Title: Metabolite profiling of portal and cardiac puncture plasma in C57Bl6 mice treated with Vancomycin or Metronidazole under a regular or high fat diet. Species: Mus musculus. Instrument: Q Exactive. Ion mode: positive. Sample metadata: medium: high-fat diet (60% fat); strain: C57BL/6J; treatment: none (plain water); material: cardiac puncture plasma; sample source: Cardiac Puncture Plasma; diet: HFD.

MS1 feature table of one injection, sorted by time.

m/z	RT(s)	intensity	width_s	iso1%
149.132	91	2.4e5	7	-
776.221	91	2.1e5	4	74
384.331	91	2.0e5	9	-
774.243	91	1.9e5	4	69
684.196	91	1.8e5	4	-
219.209	91	1.7e5	7	-
684.549	91	1.7e5	4	54
311.219	92	3.8e5	6	21
175.147	92	3.3e5	7	-
135.116	92	3.2e5	7	14
296.228	92	2.8e5	6	-
700.226	92	2.7e5	4	64
161.131	92	4.6e5	7	14
515.410	92	4.3e5	5	-
532.436	92	1.1e6	5	34
383.328	92	6.9e5	10	-
636.551	92	3.7e5	5	-
610.179	92	3.7e5	4	47
660.551	92	3.6e5	5	47
698.603	92	3.3e5	6	-
708.505	92	2.6e5	5	-
638.567	92	2.0e5	4	-
301.214	92	1.7e5	6	26
219.173	92	4.2e5	5	16
639.335	92	2.5e5	5	-
682.481	92	2.3e5	5	15
544.454	92	1.7e5	6	-
536.162	93	6.1e5	3	41
702.205	93	3.8e5	3	63
634.535	93	3.7e5	5	40
637.554	93	1.8e5	5	-
680.474	93	1.9e6	5	48
666.613	93	1.3e6	8	54
658.536	93	6.3e5	5	44
621.305	93	5.4e5	5	38
516.425	93	3.6e5	5	32
626.210	93	3.1e5	4	60
688.596	93	3.0e5	7	-
682.534	93	2.7e5	4	-
339.287	93	2.1e5	5	31
337.271	93	1.8e5	5	26
638.332	93	7.4e5	5	-
628.188	93	4.8e5	3	59
488.391	93	2.5e5	5	-
610.535	93	2.5e5	5	37
612.551	94	1.8e5	5	-
144.981	94	4.9e5	1	-
447.344	94	3.1e5	5	34
146.979	94	2.9e5	1	-
552.194	94	2.8e5	4	-
371.098	95	7.9e5	5	32
554.172	95	5.3e5	3	49
419.313	95	4.8e5	4	27
682.357	95	4.4e5	5	43
223.062	95	4.0e5	5	-
371.313	95	3.5e5	4	24
72.701	95	2.7e5	5	-
391.281	95	1.1e6	4	-
655.330	95	2.6e6	5	22
531.271	95	2.3e6	4	37
548.298	95	1.9e6	4	36
393.203	95	6.5e5	4	21
409.181	95	5.3e5	4	-
363.250	95	4.5e5	4	24
202.016	95	2.6e5	3	-
463.128	95	2.6e5	3	39
576.328	95	2.3e5	4	40
445.117	95	2.3e5	5	38
423.344	95	2.0e5	4	-
297.080	96	2.3e5	4	-
403.230	96	2.0e5	4	-
377.226	96	5.5e5	4	20
745.510	96	2.5e5	4	-
448.397	96	2.0e5	4	36
688.493	96	1.8e5	5	45
420.329	96	7.8e5	4	26
416.307	97	2.5e5	2	-
353.118	97	8.2e5	4	17
446.344	97	3.6e5	4	-
732.483	97	2.4e5	4	46
474.376	97	2.2e5	4	-
432.329	97	1.7e6	4	27
558.396	97	9.9e5	4	35
518.366	97	6.3e5	5	32
460.360	97	3.2e5	5	34
397.292	97	3.0e5	5	26
572.412	97	2.0e5	5	-
746.498	97	1.9e5	3	53
718.467	97	1.6e6	4	40
544.381	97	1.0e6	4	30
535.321	97	2.9e5	2	33
518.402	97	2.8e5	4	50
345.254	97	2.5e5	3	-
632.431	97	2.4e5	4	41
492.422	97	2.0e5	3	-
788.280	97	1.9e5	4	-
429.319	97	1.9e5	5	-
501.339	97	1.8e5	5	-
723.423	97	1.7e5	4	44
437.284	97	1.7e5	3	-
415.302	98	1.4e6	4	-
430.313	98	1.1e6	3	33
337.141	98	1.1e6	3	-
556.271	98	7.0e5	3	40
149.022	98	6.5e5	6	-
204.086	98	5.6e5	6	-
144.981	98	3.8e5	1	-
418.314	98	3.6e5	4	-
668.249	98	3.5e5	3	34
205.085	98	2.3e5	3	-
401.287	98	2.3e5	4	-
146.979	98	2.3e5	4	-
431.349	98	1.8e5	4	32
222.096	98	1.7e5	6	-
458.344	98	1.7e5	3	-
516.350	98	1.6e6	3	31
506.236	98	1.4e6	3	32
220.135	98	1.3e6	3	12
279.157	98	5.6e5	4	19
704.451	98	5.0e5	3	37
413.287	98	4.5e5	5	25
251.045	98	3.5e5	3	-
512.282	98	3.5e5	2	34
618.416	98	3.1e5	5	-
353.135	98	2.7e5	3	-
730.468	98	2.2e5	5	-
313.141	98	2.2e5	3	-
717.455	98	2.1e5	3	-
395.203	98	2.0e5	4	-
467.225	98	1.8e5	3	-
695.392	98	1.7e5	3	-
163.074	98	2.3e6	3	11
182.080	98	1.2e6	3	11
172.169	98	1.2e6	3	11
360.178	98	4.4e5	3	24
387.271	98	3.4e5	3	-
489.208	98	2.4e5	3	-
204.141	98	2.4e5	3	-
289.235	98	2.3e5	3	-
444.329	98	1.9e5	3	-
790.524	98	7.9e5	3	43
150.054	98	4.7e5	3	-
445.364	98	3.4e5	7	-
343.151	99	1.1e6	3	22
404.298	99	9.0e5	3	25
321.164	99	8.3e5	3	14
416.296	99	6.3e5	2	27
590.386	99	5.6e5	4	36
299.256	99	4.9e5	5	18
443.309	99	4.3e5	2	28
414.225	99	4.2e5	3	33
269.097	99	4.0e5	3	-
604.402	99	3.7e5	5	40
576.371	99	3.5e5	4	43
88.021	99	2.0e5	3	-
156.137	99	1.8e5	4	-
446.236	99	1.7e5	2	-
531.404	99	1.9e6	4	32
116.052	99	1.8e6	5	7
690.436	99	1.2e6	3	41
676.420	99	7.2e5	3	42
402.282	99	5.1e5	3	-
164.033	99	4.9e5	3	-
716.452	99	4.7e5	4	-
227.199	99	4.6e5	7	-
490.371	99	4.3e5	4	36
562.355	99	3.9e5	3	29
279.230	99	3.8e5	11	-
297.056	99	3.7e5	2	-
341.350	99	3.5e5	4	-
702.436	99	2.9e5	4	35
171.137	99	2.6e5	5	-
388.265	99	2.3e5	3	-
330.261	99	2.3e5	4	-
225.183	99	2.1e5	9	-
387.308	99	1.8e5	3	-
748.476	99	1.6e6	3	45
762.492	99	1.1e6	3	45
446.307	99	1.0e6	5	26
662.406	99	8.1e5	3	41
199.168	99	5.4e5	4	-
504.351	99	5.2e5	4	29
149.059	99	4.9e5	3	-
442.168	99	4.7e5	2	-
390.282	99	4.1e5	3	-
578.255	99	4.0e5	4	31
688.420	99	3.6e5	3	39
281.245	99	3.3e5	6	-
269.245	99	3.3e5	2	-
297.240	99	3.0e5	5	-
373.256	99	3.0e5	4	-
376.266	99	3.0e5	4	-
504.277	99	2.2e5	3	-
164.073	99	2.0e5	5	-
734.270	99	1.9e5	4	-
332.147	99	1.8e5	3	-
487.323	99	1.7e5	3	-
660.390	99	1.7e5	4	-
223.168	99	7.1e5	4	15
264.052	99	4.9e5	3	-
184.096	99	4.8e5	3	-
315.120	99	2.3e5	3	-
429.282	99	2.2e5	10	-
419.240	99	2.2e5	3	-
249.110	99	1.9e5	4	-
674.404	99	1.7e5	4	-
251.199	99	1.7e5	7	-
476.319	100	1.3e6	5	27
303.229	100	1.0e6	3	20
559.380	100	4.7e5	4	41
648.390	100	4.1e5	4	38
590.422	100	4.0e5	4	34
491.338	100	3.6e5	4	-
380.222	100	3.4e5	3	32
263.126	100	2.4e5	8	-
106.064	100	2.1e5	6	-
474.338	100	1.8e5	4	-
734.462	100	5.2e5	4	45
385.343	100	3.3e5	4	35
476.355	100	3.1e5	4	29
781.463	100	2.7e5	4	-
462.338	100	2.6e5	5	-
168.977	100	2.3e5	5	-
455.297	100	1.9e5	3	-
581.362	100	1.7e5	2	-
666.613	100	1.1e6	4	48
473.308	100	7.5e5	3	-
634.374	100	3.6e5	4	36
460.267	100	2.7e5	3	-
186.003	100	2.2e5	4	-
576.406	101	2.3e6	4	33
490.334	101	1.3e6	5	-
223.987	101	6.5e5	6	-
720.446	101	3.9e5	4	44
285.092	101	3.0e5	3	-
604.437	101	2.4e5	5	-
541.370	101	2.0e5	5	-
502.240	101	8.4e5	4	-
135.116	101	4.2e5	4	-
116.106	101	4.0e5	4	-
243.209	101	2.9e5	3	-
165.090	101	2.8e5	4	-
662.477	101	2.3e5	3	-
219.209	101	1.9e5	3	-
383.364	101	1.9e5	2	-
562.391	101	1.9e6	4	34
459.292	101	8.5e5	4	-
175.147	101	2.7e5	3	-
441.281	101	2.4e5	5	-
614.239	101	2.1e5	5	-
92.335	101	1.8e5	3	-
467.258	101	9.1e5	3	26
545.365	101	5.7e5	3	-
639.402	101	2.4e5	4	49
354.261	101	1.8e5	5	-
648.462	101	1.8e5	4	-
553.331	102	2.6e6	4	33
391.281	102	1.6e6	3	30
373.271	102	8.0e5	3	29
527.354	102	2.7e5	4	-
567.346	102	2.1e5	4	-
569.305	102	2.0e5	2	-
634.447	102	1.6e6	4	35
413.214	102	4.0e5	7	-
629.509	102	1.7e5	2	-
539.316	102	6.0e5	4	-
489.322	102	3.7e5	5	-
355.260	102	3.0e5	3	-
415.238	102	1.7e5	4	-
448.288	102	2.5e6	3	26
353.245	102	2.4e6	3	26
334.220	102	9.1e5	5	19
413.250	102	6.1e5	4	29
418.276	102	3.3e5	7	-
313.319	102	3.3e5	4	-
453.243	102	2.1e5	3	-
335.234	102	1.8e5	2	-
678.399	102	1.7e5	3	-
431.261	103	2.2e6	3	-
517.334	103	1.7e6	4	-
458.271	103	7.1e5	2	31
646.535	103	7.0e5	3	57
86.096	103	3.3e5	2	-
325.250	103	2.5e5	3	-
706.430	103	2.3e5	5	-
180.101	103	2.0e5	3	-
278.129	103	2.0e5	5	-
488.318	103	1.5e6	4	-
474.303	103	1.2e6	5	27
399.235	103	1.0e6	3	21
293.090	103	1.0e6	5	21
317.193	103	9.4e5	5	24
277.059	103	6.2e5	5	16
620.359	103	6.0e5	3	32
671.265	103	5.8e5	4	50
448.324	103	5.7e5	4	26
345.224	103	4.7e5	7	-
203.090	103	3.7e5	5	-
478.202	103	2.2e5	4	-
540.319	103	2.0e5	3	-
692.414	103	1.9e5	3	-
345.261	103	1.8e5	3	-
606.417	103	2.6e6	4	39
499.323	103	1.2e6	4	32
263.080	103	8.1e5	4	-
431.297	103	7.7e5	5	-
162.054	103	7.6e5	4	-
449.146	103	5.8e5	3	-
439.227	103	5.7e5	3	-
331.245	103	5.1e5	4	-
522.235	103	4.6e5	3	-
620.431	103	4.5e5	3	-
546.360	103	4.3e5	4	-
219.194	103	2.5e5	4	-
394.223	103	2.3e5	3	-
519.334	103	2.0e5	5	-
306.189	104	5.8e5	5	-
362.251	104	3.5e5	7	-
348.235	104	2.8e5	6	-
571.379	104	4.8e5	4	44
274.199	104	4.0e5	7	-
611.371	104	3.4e5	3	-
294.152	104	2.8e5	5	-
403.230	104	2.6e6	3	14
461.291	104	2.3e6	4	-
511.285	104	1.3e6	4	30
277.126	104	1.2e6	5	-
313.235	104	3.3e5	6	-
541.274	104	2.0e5	4	-
634.608	104	1.8e5	2	-
115.832	104	1.8e5	3	-
501.303	104	1.7e5	3	-
389.214	104	2.3e6	3	22
317.230	104	1.1e6	4	20
648.623	104	1.0e6	3	54
285.288	104	7.7e5	5	18
465.243	104	6.9e5	4	32
518.331	104	6.3e5	5	-
385.219	104	6.1e5	3	-
592.401	104	5.4e5	3	29
437.211	104	5.1e5	4	-
430.240	104	4.5e5	5	-
388.157	104	4.3e5	4	-
425.212	104	2.7e5	4	-
451.227	104	2.6e5	5	-
655.271	104	2.5e5	5	63
630.612	104	2.5e5	4	58
320.204	104	2.3e5	6	-
390.245	104	2.0e5	6	-
527.306	104	1.9e5	4	-
502.261	104	1.7e5	8	-
406.241	105	2.3e6	3	20
497.269	105	2.1e6	3	30
299.219	105	6.8e5	4	24
399.271	105	3.2e5	5	-
636.623	105	3.2e5	2	-
385.292	105	3.0e5	4	-
157.049	105	2.8e5	4	-
374.251	105	2.1e5	4	-
98.984	105	2.1e5	2	-
621.595	105	2.0e5	2	-
256.189	105	2.1e6	3	-
622.608	105	1.1e6	3	48
420.292	105	8.8e5	4	34
375.199	105	5.2e5	4	-
604.598	105	4.5e5	3	36
650.639	105	4.5e5	4	48
207.137	105	4.0e5	8	-
315.131	105	3.5e5	5	-
411.196	105	2.6e5	2	-
113.059	105	2.2e5	5	-
120.044	105	2.2e5	4	-
419.178	105	1.8e5	2	-
236.130	105	1.7e5	2	-
267.170	105	1.8e6	3	14
578.386	105	1.5e6	3	41
385.255	105	6.1e5	3	-
246.168	105	5.7e5	4	-
425.249	105	4.0e5	4	-
265.102	105	3.8e5	4	-
253.178	105	3.7e5	4	-
657.250	105	3.6e5	4	37
371.204	105	3.4e5	4	-
273.215	105	3.1e5	4	-
543.350	105	2.8e5	4	-
217.142	105	2.7e5	3	-
287.219	105	2.4e5	4	-
269.209	105	2.0e5	5	-
389.286	105	1.9e6	3	24
371.276	105	1.6e6	4	27
483.253	105	1.5e6	4	-
392.225	105	1.0e6	3	22
406.277	105	9.9e5	3	21
218.137	105	8.1e5	7	-
403.266	105	7.7e5	5	-
357.224	105	6.8e5	4	-
346.219	105	5.9e5	4	-
620.592	105	4.2e5	4	-
211.108	105	2.9e5	3	-
255.194	105	2.8e5	4	-
